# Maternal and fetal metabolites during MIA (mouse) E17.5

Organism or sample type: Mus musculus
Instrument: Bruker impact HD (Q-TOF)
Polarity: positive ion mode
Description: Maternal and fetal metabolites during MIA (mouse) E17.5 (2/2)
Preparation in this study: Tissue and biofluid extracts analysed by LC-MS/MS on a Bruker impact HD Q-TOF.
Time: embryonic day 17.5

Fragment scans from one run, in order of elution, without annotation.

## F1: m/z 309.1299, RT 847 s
80.9471 (13), 82.9448 (12), 90.9753 (11), 107.9649 (7), 120.9890 (7), 122.9768 (7), 194.1514 (7), 218.8882 (5), 226.9426 (8), 240.2730 (5), 240.9636 (6), 252.9629 (9), 267.0695 (5), 268.2908 (9), 307.1498 (5), 307.2156 (5), 309.1277 (100)

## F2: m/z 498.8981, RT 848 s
90.9733 (30), 135.0002 (8), 148.9191 (12), 157.0832 (7), 158.9639 (64), 159.9502 (9), 163.0008 (14), 182.8958 (11), 183.7945 (8), 185.1484 (8), 204.1059 (8), 216.9114 (7), 226.9495 (100), 242.8575 (10), 252.8763 (10), 259.0997 (8), 267.0598 (7), 268.1339 (11), 268.9655 (7), 284.9049 (9), 294.9473 (13), 295.9464 (8), 302.9829 (9), 310.8291 (7), 312.8421 (8), 317.1362 (12), 362.9230 (35), 364.9174 (7), 376.9824 (9), 383.0719 (8), 418.9916 (8), 430.9133 (19), 432.8942 (9), 434.9426 (9), 454.2430 (8), 456.8365 (8)

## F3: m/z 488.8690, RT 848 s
80.9465 (48), 82.9422 (29), 90.9746 (22), 107.9684 (8), 132.9857 (13), 134.9943 (12), 158.9616 (22), 208.8793 (10), 216.9204 (39), 217.9350 (15), 226.9528 (100), 236.9269 (11), 253.0486 (11), 272.9335 (11), 284.7962 (15), 302.9979 (10), 316.7896 (13), 328.2238 (9), 351.8254 (9), 352.8964 (25), 353.9006 (9), 354.8448 (9), 354.8739 (9), 372.9652 (10), 382.8211 (11), 386.0186 (9), 386.8990 (11), 400.0904 (14), 413.2110 (17), 419.0651 (11), 420.8688 (16), 421.8754 (10), 423.8415 (16), 446.9889 (11), 454.9914 (14), 487.3186 (30)

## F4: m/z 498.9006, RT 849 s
90.9757 (29), 125.0284 (7), 132.9830 (8), 135.0045 (8), 158.9625 (43), 162.0046 (11), 172.9778 (11), 216.9201 (8), 226.9502 (100), 227.9611 (12), 228.0691 (10), 238.8651 (6), 238.9080 (8), 252.8820 (15), 262.9262 (10), 264.8455 (5), 271.9594 (8), 279.1366 (8), 279.8215 (10), 285.8111 (7), 288.9408 (8), 294.9305 (5), 296.9995 (8), 298.9757 (12), 299.1768 (6), 315.9627 (6), 331.1459 (5), 346.0104 (5), 362.9276 (17), 382.8053 (6), 399.2555 (7), 428.3291 (12), 431.0624 (7), 432.9839 (7), 438.1054 (6), 497.0005 (7)

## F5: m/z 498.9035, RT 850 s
80.9484 (28), 90.9695 (8), 128.9565 (8), 132.9846 (8), 135.0021 (14), 158.9639 (28), 162.0510 (8), 162.9982 (7), 177.0108 (9), 184.8875 (10), 202.0165 (9), 216.9230 (15), 226.0684 (8), 226.9512 (100), 227.9574 (8), 252.8702 (6), 253.0155 (9), 258.8412 (4), 262.9705 (8), 280.9533 (5), 286.8698 (8), 291.9404 (8), 298.9677 (7), 324.8960 (12), 362.9265 (39), 372.9048 (8), 426.1961 (7), 429.1318 (5), 430.8762 (7), 430.9086 (7), 454.9484 (6), 496.3132 (10), 496.4158 (6), 496.7496 (8), 497.2858 (9)

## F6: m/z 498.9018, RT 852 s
82.9464 (7), 90.9757 (25), 108.9902 (8), 158.9616 (47), 184.8857 (20), 206.9017 (10), 216.9235 (7), 218.9612 (11), 226.7702 (5), 226.8995 (9), 226.9518 (100), 227.0799 (5), 227.9447 (10), 240.2418 (9), 252.8748 (8), 270.9728 (8), 276.8162 (9), 293.8694 (8), 294.9362 (23), 328.8036 (8), 331.0139 (8), 362.9210 (19), 363.9106 (5), 367.1754 (7), 384.6825 (4), 412.7838 (7), 418.9614 (7), 428.9115 (9), 428.9684 (6), 429.8380 (9), 430.9063 (8), 462.0043 (7), 476.3509 (11), 497.1291 (7), 497.2736 (11)

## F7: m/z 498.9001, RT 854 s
87.9755 (6), 90.9754 (17), 134.9986 (7), 158.9611 (27), 162.9977 (13), 176.0214 (5), 196.8672 (5), 216.9126 (13), 226.8681 (6), 226.9509 (100), 227.9529 (9), 228.1526 (4), 228.9851 (6), 260.1208 (4), 260.8144 (3), 260.9417 (5), 270.9808 (8), 274.0582 (5), 277.0040 (5), 298.8899 (4), 298.9711 (12), 327.2005 (3), 328.0915 (5), 329.1523 (5), 361.1112 (5), 362.9234 (14), 363.9358 (5), 365.0036 (9), 412.0178 (5), 418.9691 (6), 427.8441 (4), 431.9206 (6), 458.9642 (4), 489.8129 (5), 490.8088 (5), 497.3563 (5)

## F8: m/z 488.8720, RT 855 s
80.9482 (21), 90.9775 (28), 96.9275 (14), 109.0988 (9), 134.9952 (10), 158.9619 (32), 190.9046 (11), 206.8973 (11), 206.9984 (9), 216.9196 (56), 217.0815 (20), 221.8949 (8), 222.8693 (9), 226.9479 (100), 228.9577 (8), 251.8932 (9), 265.9618 (8), 292.9676 (17), 300.8012 (9), 305.0736 (10), 318.9978 (11), 319.9592 (11), 334.8381 (9), 345.1533 (12), 352.8977 (25), 354.8857 (11), 420.8856 (26), 423.1678 (11), 429.0605 (11), 429.2921 (13), 430.0691 (11), 468.8036 (11), 486.3275 (9), 486.9915 (10), 487.3164 (44), 487.3620 (14)

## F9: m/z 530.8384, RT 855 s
90.9758 (15), 132.9860 (5), 135.0032 (4), 158.9539 (6), 162.9959 (7), 168.0357 (6), 204.9131 (7), 216.9201 (6), 226.9497 (100), 230.9815 (4), 244.9141 (4), 252.8713 (5), 267.0555 (4), 270.9762 (9), 280.9457 (5), 292.9731 (7), 304.0216 (5), 306.9021 (6), 310.8328 (4), 315.9599 (5), 316.8485 (5), 318.8582 (7), 324.1571 (6), 324.8925 (4), 326.8899 (6), 346.8725 (5), 362.9228 (15), 363.9300 (4), 405.0184 (4), 407.1356 (4), 444.9414 (6), 446.9868 (6), 462.8747 (5), 462.9242 (6), 528.9312 (6), 529.0262 (4)

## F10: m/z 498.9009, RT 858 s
90.9752 (15), 102.1300 (6), 135.0087 (7), 158.9627 (36), 162.9970 (16), 165.1883 (4), 184.8844 (5), 196.8383 (6), 196.8656 (6), 206.8939 (5), 206.9304 (5), 216.9262 (9), 226.9523 (100), 232.8981 (7), 243.9358 (4), 244.0184 (8), 262.9402 (6), 288.8314 (6), 294.8519 (5), 294.9348 (8), 303.8994 (7), 311.2328 (4), 311.2592 (5), 324.9008 (12), 328.0931 (6), 358.9265 (5), 362.9264 (25), 365.0111 (5), 367.4498 (5), 373.0226 (5), 404.7428 (6), 430.8611 (7), 430.9133 (12), 496.5847 (5), 496.9797 (5), 497.0114 (5)

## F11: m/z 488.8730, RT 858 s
80.9474 (38), 82.9472 (10), 90.9762 (33), 91.9794 (7), 135.0019 (11), 148.9315 (9), 158.9641 (29), 161.0118 (9), 170.0272 (9), 184.8884 (11), 184.9769 (12), 216.9228 (78), 218.9157 (22), 219.9075 (9), 226.9509 (100), 227.9566 (9), 254.0367 (8), 254.8657 (7), 274.9999 (7), 284.8090 (7), 318.8888 (7), 352.8936 (25), 352.9385 (9), 354.8833 (9), 362.9253 (12), 391.3073 (8), 406.6888 (8), 420.2700 (16), 420.7970 (9), 420.8929 (20), 421.8387 (9), 422.8578 (9), 422.8815 (14), 442.9665 (8), 486.4492 (7), 487.3430 (35)

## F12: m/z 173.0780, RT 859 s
90.9779 (7), 130.0624 (14), 173.0780 (100)

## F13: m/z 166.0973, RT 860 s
80.9468 (9), 83.0584 (7), 96.9212 (5), 107.0600 (5), 109.0677 (9), 124.0850 (33), 125.0796 (9), 148.0814 (23), 166.1011 (100)

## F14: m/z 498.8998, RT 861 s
90.9759 (60), 101.0719 (12), 158.9660 (83), 163.0073 (15), 177.0149 (10), 190.0191 (8), 191.0289 (12), 195.0180 (12), 216.9186 (17), 217.9427 (13), 226.9489 (100), 227.9577 (9), 238.0408 (17), 243.9379 (20), 244.0780 (8), 249.0863 (11), 250.8618 (8), 285.9844 (9), 286.8036 (10), 298.8938 (12), 302.7990 (8), 302.9759 (10), 306.8952 (8), 312.9363 (17), 354.8894 (12), 354.9182 (10), 360.9114 (12), 362.9219 (34), 363.0120 (13), 363.9260 (13), 388.8477 (22), 430.9201 (15), 435.2209 (14), 456.1248 (9), 460.9966 (13), 496.8128 (12)

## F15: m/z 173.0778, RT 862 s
130.0622 (23), 173.0782 (100)

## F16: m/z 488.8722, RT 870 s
82.9473 (8), 90.9717 (10), 120.9869 (9), 135.0008 (14), 148.9365 (11), 158.9618 (41), 159.0032 (12), 162.9983 (12), 184.8818 (7), 206.8778 (10), 216.9198 (66), 217.1073 (6), 218.9235 (10), 226.9553 (100), 232.8911 (8), 243.0163 (10), 253.0434 (12), 269.8623 (6), 293.8912 (12), 294.8613 (8), 298.9747 (9), 318.8349 (9), 321.0199 (6), 322.8644 (8), 352.8898 (6), 353.8100 (6), 354.8943 (18), 362.9273 (12), 419.9287 (10), 420.8901 (16), 421.8833 (6), 422.8650 (13), 486.3463 (7), 487.3296 (74)

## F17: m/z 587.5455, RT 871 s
92.0557 (2), 128.9533 (2), 135.0027 (2), 158.9656 (4), 191.0231 (2), 216.8855 (2), 216.9231 (6), 218.9146 (4), 226.8922 (2), 226.9489 (13), 251.9884 (3), 271.8554 (2), 274.8771 (2), 284.9098 (3), 287.9028 (2), 294.9414 (3), 302.9425 (2), 328.0197 (2), 332.8383 (2), 352.8911 (3), 354.8941 (2), 362.1084 (2), 383.0016 (2), 417.2492 (2), 420.8992 (2), 422.8984 (2), 422.9792 (2), 436.7515 (2), 439.2104 (2), 447.9005 (4), 453.0370 (2), 486.3445 (2), 519.2743 (2), 520.9543 (2), 585.5658 (3), 587.5485 (100)

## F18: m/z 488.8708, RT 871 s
90.9751 (11), 119.0111 (10), 148.9350 (7), 156.0141 (7), 158.9644 (43), 162.9951 (6), 170.0293 (7), 208.8882 (6), 208.9107 (11), 209.0623 (10), 216.9211 (57), 218.9178 (30), 226.9509 (100), 233.9112 (7), 252.8750 (15), 252.9780 (12), 274.8813 (8), 278.8035 (8), 298.9784 (7), 316.8533 (6), 320.2234 (6), 323.0639 (8), 336.9207 (6), 352.8924 (33), 354.8919 (55), 362.8994 (6), 362.9257 (11), 362.9947 (8), 374.8823 (7), 403.0088 (8), 411.8102 (15), 420.7779 (10), 420.8833 (27), 424.9153 (7), 446.7187 (11), 487.3215 (27)

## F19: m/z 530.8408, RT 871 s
90.9753 (66), 158.9609 (34), 170.0293 (7), 174.9410 (7), 184.8908 (9), 185.8881 (8), 200.9496 (12), 216.9223 (18), 218.9192 (8), 226.9034 (9), 226.9462 (100), 227.9552 (22), 228.9521 (9), 235.9056 (7), 254.0542 (9), 256.9582 (9), 258.9767 (8), 260.1003 (9), 266.8340 (8), 268.8445 (9), 296.8545 (11), 298.9604 (17), 308.8189 (8), 311.8410 (12), 318.7905 (9), 336.9313 (14), 344.8668 (8), 352.8078 (13), 362.9225 (7), 396.9092 (9), 407.9405 (15), 408.7783 (10), 415.8810 (7), 485.0395 (8), 493.9810 (8), 529.1656 (12)

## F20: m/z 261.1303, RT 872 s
90.9750 (15), 149.0724 (9), 176.9919 (7), 184.8788 (4), 189.0804 (14), 242.1021 (9), 261.1266 (100)

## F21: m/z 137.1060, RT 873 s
80.9469 (9), 96.0570 (12), 137.1069 (100)

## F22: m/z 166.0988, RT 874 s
80.0414 (9), 81.0413 (6), 83.0599 (7), 84.0586 (6), 123.0783 (5), 124.0867 (27), 125.0827 (23), 126.0919 (4), 148.0884 (6), 149.0804 (10), 166.0964 (100)

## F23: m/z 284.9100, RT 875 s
80.9461 (100), 82.9462 (11), 90.9740 (41), 115.9680 (13), 116.9696 (12), 170.0274 (11), 171.0209 (11), 205.0040 (11), 214.9577 (11), 216.8931 (14), 216.9208 (65), 218.9197 (8), 226.8983 (9), 226.9336 (9), 228.1029 (10), 243.8844 (14), 255.1221 (9), 261.8940 (24), 279.8925 (6), 282.9984 (19), 283.0465 (17), 283.1342 (10), 283.1931 (14)

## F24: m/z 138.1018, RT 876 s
80.9483 (9), 97.0868 (8), 122.0783 (10), 138.1011 (100)

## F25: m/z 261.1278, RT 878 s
82.9435 (18), 90.9769 (12), 158.9662 (8), 164.0783 (13), 181.0046 (9), 188.1149 (5), 189.0900 (10), 189.1132 (11), 191.8993 (8), 203.0868 (8), 206.1137 (10), 220.2004 (11), 221.1518 (14), 232.1072 (10), 241.0447 (8), 259.1263 (11), 261.1293 (100)

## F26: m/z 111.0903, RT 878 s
76.0515 (2), 82.9373 (3), 97.0061 (14), 100.0135 (4), 106.0167 (9), 107.0116 (5), 111.0912 (100)

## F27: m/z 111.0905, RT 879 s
93.0354 (2), 97.0083 (10), 98.0070 (4), 105.0139 (3), 106.0047 (3), 106.0528 (1), 111.0906 (100)

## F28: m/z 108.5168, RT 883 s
79.9356 (18), 89.9484 (16), 89.9956 (51), 98.0116 (100), 99.9466 (13), 100.0160 (56), 102.0878 (22), 106.0112 (33)

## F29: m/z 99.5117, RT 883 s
87.0017 (4), 88.0044 (55), 89.0028 (8), 92.9444 (6), 92.9939 (7), 93.9543 (3), 96.9762 (4), 97.0091 (100), 98.0080 (18)

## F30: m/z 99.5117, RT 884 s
87.0001 (4), 88.0042 (62), 89.0029 (5), 90.0059 (5), 92.9459 (3), 97.0096 (100), 98.0036 (19)

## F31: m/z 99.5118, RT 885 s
78.9978 (3), 83.9973 (7), 88.0037 (36), 88.9999 (4), 91.9823 (2), 92.9460 (6), 96.0124 (5), 97.0090 (100), 98.0066 (15)

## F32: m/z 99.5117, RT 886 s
78.9984 (4), 87.0041 (12), 88.0038 (39), 92.9471 (2), 96.0098 (16), 97.0089 (100), 98.0055 (4)

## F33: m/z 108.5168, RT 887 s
77.9982 (5), 79.9382 (5), 83.9999 (7), 85.9442 (6), 86.0043 (24), 86.9823 (6), 87.0041 (63), 87.9735 (10), 88.0049 (12), 89.0004 (5), 95.0110 (29), 96.0079 (49), 96.9990 (8), 97.9486 (5), 97.9877 (4), 98.0134 (100), 98.9488 (10), 99.0104 (3), 105.0126 (6), 106.0148 (6)

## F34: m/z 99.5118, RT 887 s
74.9347 (3), 77.9976 (4), 79.0049 (3), 81.9609 (2), 83.9946 (2), 87.0033 (53), 88.0041 (36), 88.9988 (5), 90.9468 (6), 91.9987 (2), 92.9514 (2), 96.0087 (42), 97.0092 (100), 98.0039 (16)

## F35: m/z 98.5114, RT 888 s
77.9990 (8), 78.9972 (6), 82.9957 (2), 86.0054 (10), 87.0037 (100), 88.0031 (5), 88.0245 (7), 88.9993 (2), 90.9451 (3), 95.0106 (4), 96.0086 (80), 97.0098 (26)

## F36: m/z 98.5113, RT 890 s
77.0006 (2), 77.9988 (10), 86.0059 (13), 87.0034 (100), 87.0628 (2), 88.0041 (5), 89.8945 (2), 90.9458 (12), 95.0101 (14), 96.0083 (69), 97.0097 (9)

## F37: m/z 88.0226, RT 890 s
79.0200 (11), 81.6673 (16), 85.4584 (17), 86.0068 (100), 86.5106 (12)

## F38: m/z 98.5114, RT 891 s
77.9938 (3), 86.0070 (5), 87.0037 (100), 88.0237 (3), 90.9471 (3), 95.0114 (8), 96.0087 (100), 97.0091 (6)

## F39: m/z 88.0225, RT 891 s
77.9998 (21), 82.9967 (10), 86.0043 (100)

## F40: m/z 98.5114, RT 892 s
77.9985 (8), 86.0060 (11), 87.0038 (100), 90.9476 (4), 95.0111 (11), 96.0082 (86), 97.0091 (4)
